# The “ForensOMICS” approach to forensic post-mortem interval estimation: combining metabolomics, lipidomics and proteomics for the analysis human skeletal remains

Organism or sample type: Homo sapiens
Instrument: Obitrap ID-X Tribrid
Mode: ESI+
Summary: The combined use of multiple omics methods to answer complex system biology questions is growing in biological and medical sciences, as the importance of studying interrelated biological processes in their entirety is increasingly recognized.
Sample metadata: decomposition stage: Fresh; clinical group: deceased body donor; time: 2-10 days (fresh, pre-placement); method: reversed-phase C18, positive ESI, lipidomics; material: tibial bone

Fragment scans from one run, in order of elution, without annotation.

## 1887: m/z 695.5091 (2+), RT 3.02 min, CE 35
1345.952 999
1344.952 746
1328.936 220
1086.468 158
480.749 139
428.379 165
373.990 132
341.341 148
299.922 139
294.829 127
177.112 384
173.459 988
172.278 121
156.964 121
147.390 135
147.380 133
147.371 148
147.361 500
147.351 262
147.341 165
147.332 125
133.085 722

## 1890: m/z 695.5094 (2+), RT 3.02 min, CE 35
1346.953 357
1345.950 781
1328.922 178
1183.420 113
1054.367 111
703.079 115
615.498 158
554.039 92
308.529 92
301.384 88
251.503 91
240.731 88
199.247 89
188.832 93
177.112 99
173.464 999
173.454 190
164.255 80
151.060 73
146.237 75
145.060 80
133.086 229

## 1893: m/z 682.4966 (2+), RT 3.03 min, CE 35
1173.799 353
1129.777 444
1085.751 395
1053.595 188
1041.720 275
1009.571 319
997.704 232
966.546 196
965.546 278
963.603 192
921.521 392
877.497 193
833.475 311
789.442 225
745.420 220
684.609 214
177.112 498
173.463 999
147.375 231
147.365 298
147.354 412
133.086 871

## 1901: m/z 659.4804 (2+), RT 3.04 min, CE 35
1251.131 77
1181.574 90
1173.720 92
1025.318 84
797.270 80
752.800 89
576.802 99
363.626 82
322.325 77
251.766 72
251.203 90
221.138 121
202.152 71
199.125 118
185.662 72
177.112 397
173.459 999
156.278 74
153.015 72
133.085 828
132.858 71
117.091 175

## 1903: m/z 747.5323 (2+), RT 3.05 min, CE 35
1339.305 146
1329.091 137
1250.103 151
1159.712 143
906.341 159
765.204 135
749.537 825
559.411 130
497.655 130
480.845 161
449.537 150
383.465 130
378.942 154
291.578 117
287.000 139
284.808 126
247.586 121
235.134 133
199.125 139
173.467 437
173.457 999
133.086 470

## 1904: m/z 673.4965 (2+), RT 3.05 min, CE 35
1302.913 177
1302.298 147
1301.928 942
1300.925 999
1284.903 205
1283.904 233
1085.779 141
1064.451 156
673.495 425
606.858 139
591.221 143
540.326 157
477.030 130
460.284 243
459.282 141
377.292 161
341.340 141
221.138 135
177.112 347
173.462 934
137.918 140
133.086 734

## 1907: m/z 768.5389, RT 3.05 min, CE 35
557.621 921
493.181 999
151.895 624
135.997 557
120.052 500
107.880 527
87.044 641

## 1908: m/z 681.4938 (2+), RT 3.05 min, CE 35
1081.811 95
1068.418 79
1037.768 98
750.413 75
706.220 82
681.494 105
673.479 184
672.980 163
648.439 78
488.138 81
460.583 77
444.181 84
341.340 160
285.279 82
251.664 95
229.652 80
221.138 208
177.112 510
175.096 80
173.463 926
166.536 87
133.085 999

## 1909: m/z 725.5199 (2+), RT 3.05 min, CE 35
1031.445 147
877.909 158
858.240 162
521.246 125
467.479 126
412.089 135
321.624 140
266.410 131
221.139 164
218.070 112
199.125 124
198.410 121
177.112 377
173.465 505
173.456 443
147.373 170
147.363 365
147.353 295
147.343 171
147.333 109
134.088 140
133.086 999

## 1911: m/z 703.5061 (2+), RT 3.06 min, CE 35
1224.827 112
1025.740 117
1015.953 141
956.323 116
769.041 114
449.255 106
423.107 108
407.362 113
385.366 127
344.491 111
309.190 160
284.109 126
280.419 105
249.605 115
247.929 105
221.138 362
177.112 500
176.931 109
173.461 839
161.117 98
153.296 110
133.086 999

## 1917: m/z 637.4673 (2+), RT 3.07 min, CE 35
1081.795 45
1036.765 47
916.570 50
860.663 43
822.587 48
784.494 46
679.410 56
628.952 90
588.034 43
502.814 48
385.368 80
353.217 45
341.341 51
309.191 51
265.164 64
221.138 153
199.125 133
177.112 443
173.462 410
133.086 999
131.070 49
117.091 112

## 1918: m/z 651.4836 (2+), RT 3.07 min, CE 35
1257.902 799
1256.899 602
1240.866 185
802.720 164
651.476 215
569.721 153
537.445 138
510.912 138
416.679 136
396.151 136
255.159 137
243.653 135
173.472 141
173.466 579
173.457 999
154.202 125
151.819 107
133.086 529
133.065 118
117.091 122

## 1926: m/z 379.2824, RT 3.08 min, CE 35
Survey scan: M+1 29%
379.282 999
334.308 58
259.062 54
113.062 54

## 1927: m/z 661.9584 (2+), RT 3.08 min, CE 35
1129.768 156
1085.747 576
1041.727 203
997.706 209
965.550 258
933.075 160
921.513 237
877.498 335
833.471 287
789.446 226
745.418 209
701.393 167
661.958 319
612.964 162
239.056 154
177.112 387
173.459 999
147.379 176
147.369 210
147.359 501
147.350 186
133.086 540

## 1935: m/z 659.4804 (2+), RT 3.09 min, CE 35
1257.384 176
1037.774 207
1005.898 200
993.746 172
872.534 158
828.514 208
506.477 150
443.619 155
385.367 181
353.219 207
341.341 210
334.986 183
303.634 175
284.996 148
242.032 146
221.138 418
179.440 157
177.112 667
173.463 999
155.100 148
133.086 978
117.091 169

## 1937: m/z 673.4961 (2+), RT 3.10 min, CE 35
1307.284 96
1301.923 258
1300.922 260
1261.217 90
1095.761 111
692.675 101
673.498 935
488.707 104
460.285 131
343.195 180
249.760 95
203.564 75
200.255 87
187.739 85
185.179 81
182.210 77
178.049 99
177.111 116
173.464 999
173.454 224
164.234 88
133.085 239

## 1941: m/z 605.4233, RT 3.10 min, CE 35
605.423 999
577.451 18
574.721 15
561.000 16
496.288 14
159.803 14

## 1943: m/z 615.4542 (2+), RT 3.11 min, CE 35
1192.196 82
716.987 95
679.410 88
651.597 88
572.398 74
547.330 113
501.623 83
411.827 78
377.806 99
341.617 88
311.205 82
265.163 86
221.138 269
199.125 137
178.115 93
177.112 604
173.466 342
173.456 348
133.085 999
124.080 70
122.527 69
117.091 146

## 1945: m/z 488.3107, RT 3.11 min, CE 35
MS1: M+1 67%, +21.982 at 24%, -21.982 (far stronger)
488.312 285
471.331 67
445.269 999
427.258 70
359.207 62
302.193 39
277.216 32
176.992 183
165.091 36
89.060 33

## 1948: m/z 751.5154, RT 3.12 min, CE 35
751.518 999
613.270 24
492.124 19
474.119 21
457.773 19
342.299 21
184.072 26
172.873 14
145.818 15
139.053 16
133.102 13
127.930 16
91.945 11

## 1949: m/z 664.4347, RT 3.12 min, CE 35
664.434 999
647.435 74
608.394 66
567.555 44
496.270 86
440.207 62
439.654 46
436.774 44
331.387 46
277.215 76
227.200 75
177.112 59
133.086 121
121.064 44
92.975 41
89.060 105

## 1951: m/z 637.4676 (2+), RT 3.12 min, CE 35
992.742 87
872.548 65
834.801 67
828.520 88
678.906 67
635.384 73
628.954 120
402.692 66
385.369 92
322.059 67
246.731 59
225.315 58
221.138 223
178.115 64
177.112 429
173.465 477
173.455 272
153.127 56
133.086 999
131.070 108
124.080 54
117.091 181

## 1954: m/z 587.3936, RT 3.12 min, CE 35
587.392 999
529.404 186
152.076 139
139.923 159
127.904 167
117.923 148

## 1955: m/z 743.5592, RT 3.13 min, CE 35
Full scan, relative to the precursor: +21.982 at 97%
743.560 999
666.056 10
479.315 21
405.278 15
368.247 9
351.970 8
185.957 7
184.073 7
172.922 8
157.054 7
154.802 7
143.163 7

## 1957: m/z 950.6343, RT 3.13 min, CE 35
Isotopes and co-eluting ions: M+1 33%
259.169 999
203.106 136

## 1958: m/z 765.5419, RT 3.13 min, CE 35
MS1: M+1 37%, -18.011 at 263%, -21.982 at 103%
765.544 999
556.625 6
501.298 13
461.306 42
427.261 55
421.125 5
333.949 7
327.227 86
210.223 5
161.194 5
134.832 5
85.062 13
85.059 12

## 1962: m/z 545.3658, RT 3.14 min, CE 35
545.364 999
528.547 25
510.387 79
340.292 92
339.290 34
336.337 30
313.321 28
283.722 29
246.141 51
245.138 69
233.075 73
228.131 35
227.127 76
216.836 29
211.261 27
189.112 36
145.127 33
125.095 57
97.101 33

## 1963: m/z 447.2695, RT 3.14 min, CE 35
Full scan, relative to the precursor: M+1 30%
379.282 999
90.976 219

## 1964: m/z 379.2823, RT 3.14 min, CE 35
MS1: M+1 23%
379.282 999
188.091 16
107.118 20
85.058 15
81.056 15
78.012 14
70.065 37
69.928 15

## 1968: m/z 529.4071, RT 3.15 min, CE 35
529.407 999
288.271 32
241.036 35
164.185 33
89.059 47
71.012 31

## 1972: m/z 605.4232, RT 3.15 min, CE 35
605.423 999
581.914 24
506.729 22
475.425 19
412.874 19
402.195 20
220.862 20
169.047 16
164.844 17
83.061 19

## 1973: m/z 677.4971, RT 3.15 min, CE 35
677.492 999
456.943 91
281.123 90
80.873 94

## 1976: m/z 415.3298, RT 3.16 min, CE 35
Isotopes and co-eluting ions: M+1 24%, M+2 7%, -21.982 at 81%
415.329 999
369.209 8
357.006 7
313.203 18
261.833 7
93.959 8

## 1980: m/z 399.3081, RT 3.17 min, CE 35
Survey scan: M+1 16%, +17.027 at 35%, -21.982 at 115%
399.308 999
330.954 9
285.358 8
278.024 9
254.071 8
247.087 8
235.129 9
196.042 9
188.798 11
167.086 9
158.968 7
155.804 7
81.020 8
67.073 8

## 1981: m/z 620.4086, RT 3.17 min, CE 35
620.409 999
603.410 36
541.482 10
491.285 13
277.216 24
259.937 11
231.284 13
223.138 13
153.957 11
149.095 10
133.086 20
89.059 29

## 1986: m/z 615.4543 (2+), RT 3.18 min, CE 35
1036.771 120
992.746 172
904.692 102
784.488 149
696.440 106
652.409 103
635.384 144
607.444 173
598.459 110
397.243 106
341.341 252
309.190 106
297.314 118
265.164 147
243.151 159
221.138 397
199.125 121
177.112 632
173.467 97
173.458 522
133.086 999
117.091 109

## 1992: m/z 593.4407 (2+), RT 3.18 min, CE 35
984.601 150
949.725 163
874.241 178
785.488 141
662.490 139
585.433 163
510.403 146
502.442 175
450.776 253
439.535 135
353.218 145
325.873 169
230.154 160
221.138 274
194.729 123
177.112 605
173.466 625
173.456 637
172.122 131
134.089 132
133.086 999
117.091 149

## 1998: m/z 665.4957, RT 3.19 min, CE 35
665.490 999
630.445 102
609.861 117
529.678 109
459.492 94
432.721 139
397.799 98
332.242 107
327.668 98
264.107 112
237.172 101
188.066 98
177.112 149
174.221 85
161.161 101
133.085 167
102.039 96
89.060 174
87.043 100

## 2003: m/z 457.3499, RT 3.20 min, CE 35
457.350 999
424.358 22
309.331 27
115.036 31
85.028 54

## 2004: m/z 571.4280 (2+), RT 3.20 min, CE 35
948.718 88
904.690 92
740.463 111
679.410 84
652.411 77
635.383 81
591.356 82
562.915 98
554.432 82
428.261 136
341.341 123
309.189 87
265.164 126
243.151 95
221.138 292
199.125 161
177.112 473
173.467 181
173.458 518
133.086 999
131.070 81
117.091 98

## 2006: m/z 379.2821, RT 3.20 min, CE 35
379.282 999
308.874 105
260.799 79
231.177 79
196.820 75
140.879 78
91.028 77
70.065 164
63.907 76

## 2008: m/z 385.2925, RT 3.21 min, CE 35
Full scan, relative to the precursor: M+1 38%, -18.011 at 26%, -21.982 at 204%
385.293 999
381.408 27
324.326 143
316.053 29
250.940 31
225.247 32
206.241 31
174.972 42
130.900 25
119.876 33

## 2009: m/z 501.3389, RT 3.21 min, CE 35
501.341 999
331.715 29
178.178 29
133.023 62
78.084 25

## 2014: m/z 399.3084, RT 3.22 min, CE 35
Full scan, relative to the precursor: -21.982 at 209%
399.308 999
311.190 13
296.293 22
246.071 18
203.763 14
144.081 37
111.997 16

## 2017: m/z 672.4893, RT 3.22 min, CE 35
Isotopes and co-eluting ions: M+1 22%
639.446 695
546.774 320
502.812 388
483.368 554
469.352 518
454.303 344
401.217 882
383.207 999
227.127 848
213.112 704
209.183 345
189.111 404
165.898 337
133.085 330
90.972 309
89.060 604

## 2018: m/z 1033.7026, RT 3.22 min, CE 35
849.177 999
571.979 822
512.567 794
266.912 804
256.238 782
235.032 688
128.848 559
104.025 379

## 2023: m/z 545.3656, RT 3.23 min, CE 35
545.364 999
510.387 279
477.280 38
442.799 30
414.170 31
400.759 29
357.225 29
340.292 50
339.289 40
246.141 35
245.138 47
243.205 27
233.076 35
228.131 75
227.128 157
226.165 28
129.948 31
105.938 27
97.101 47

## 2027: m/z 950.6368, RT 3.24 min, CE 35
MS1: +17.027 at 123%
810.817 62
658.890 63
307.268 63
259.169 999
203.106 103
155.979 52
127.962 42
102.934 32

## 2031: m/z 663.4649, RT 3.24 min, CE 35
663.469 999
607.393 70
551.328 53
495.267 109
439.205 45
407.091 12
399.942 12
383.141 43
369.259 13
327.078 40
215.068 15
214.765 13
203.900 15

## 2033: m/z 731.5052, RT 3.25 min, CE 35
731.501 999
663.485 67
473.835 54
449.253 94
254.174 51
184.074 260
164.067 56
157.866 49
135.056 54
133.086 59
89.060 118

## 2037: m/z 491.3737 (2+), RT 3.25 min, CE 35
875.221 30
750.643 31
493.350 713
493.313 702
493.254 159
474.201 43
451.378 32
451.185 552
447.249 78
433.175 50
425.267 999
378.839 35
338.172 32
337.204 175
337.167 63
335.151 48
319.194 83
189.005 32
173.467 64
173.457 166

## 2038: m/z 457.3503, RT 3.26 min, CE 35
457.350 999
401.224 752
399.307 41
398.334 51
396.150 34
383.905 33
377.408 34
345.161 349
307.360 29
298.333 35
289.098 217
288.744 34
275.111 42
254.017 33
200.818 36
125.092 33
86.031 70
85.028 373

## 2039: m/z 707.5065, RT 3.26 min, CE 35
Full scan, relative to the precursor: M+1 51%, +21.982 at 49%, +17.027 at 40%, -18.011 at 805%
707.499 999
702.416 15
619.420 64
589.409 16
533.383 40
325.213 44
239.189 15
211.094 14
124.898 15

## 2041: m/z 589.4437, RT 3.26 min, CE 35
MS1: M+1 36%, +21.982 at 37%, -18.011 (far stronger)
589.441 999
521.382 23
433.354 23
429.386 16
373.258 16
345.957 17
335.219 68
211.130 17
183.200 15
174.220 19
151.154 15
138.922 16
136.164 20
85.993 15
83.116 16

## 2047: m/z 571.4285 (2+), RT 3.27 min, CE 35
992.744 95
948.719 122
905.695 108
740.461 100
696.436 155
635.382 99
554.433 172
547.330 126
503.369 103
428.763 107
428.261 219
371.226 143
341.341 131
243.152 96
221.138 353
199.125 94
177.112 508
173.466 177
173.457 300
147.366 114
147.356 218
133.086 999

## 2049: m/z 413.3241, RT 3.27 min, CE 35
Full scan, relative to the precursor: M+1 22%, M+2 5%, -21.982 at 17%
413.323 999
377.322 6

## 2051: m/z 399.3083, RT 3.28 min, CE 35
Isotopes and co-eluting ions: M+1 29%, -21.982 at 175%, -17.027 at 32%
399.307 999
300.853 13
300.776 8
296.294 31
278.871 10
245.181 9
231.939 8
162.076 9
101.896 10
85.100 10
74.921 9
63.994 8

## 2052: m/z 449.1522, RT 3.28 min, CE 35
449.152 999
340.751 40
337.205 234
319.194 537
228.744 41
215.154 29
186.057 42
151.959 30
130.933 35
120.933 36
100.959 29
89.060 30

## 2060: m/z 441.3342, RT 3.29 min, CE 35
441.334 999
330.935 42
321.210 39
202.212 48
83.029 38

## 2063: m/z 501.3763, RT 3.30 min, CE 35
473.126 321
451.189 195
443.334 435
432.738 202
392.474 167
330.715 181
309.917 228
289.051 181
275.110 295
235.057 291
233.078 999
169.094 172
125.165 175

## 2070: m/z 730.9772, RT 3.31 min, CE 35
730.977 999
714.286 31
449.251 43
184.074 70
133.086 33
104.846 27
103.039 29
89.060 48

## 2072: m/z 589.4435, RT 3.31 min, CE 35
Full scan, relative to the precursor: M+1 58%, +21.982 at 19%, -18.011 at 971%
589.441 999
531.385 18
335.219 155
317.209 18
256.095 14
175.132 13
150.884 14
149.187 13
139.114 12

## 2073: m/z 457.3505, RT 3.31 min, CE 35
457.350 876
401.224 999
399.308 55
374.282 33
345.161 425
289.098 259
144.948 32
107.053 32
97.110 39
85.028 80
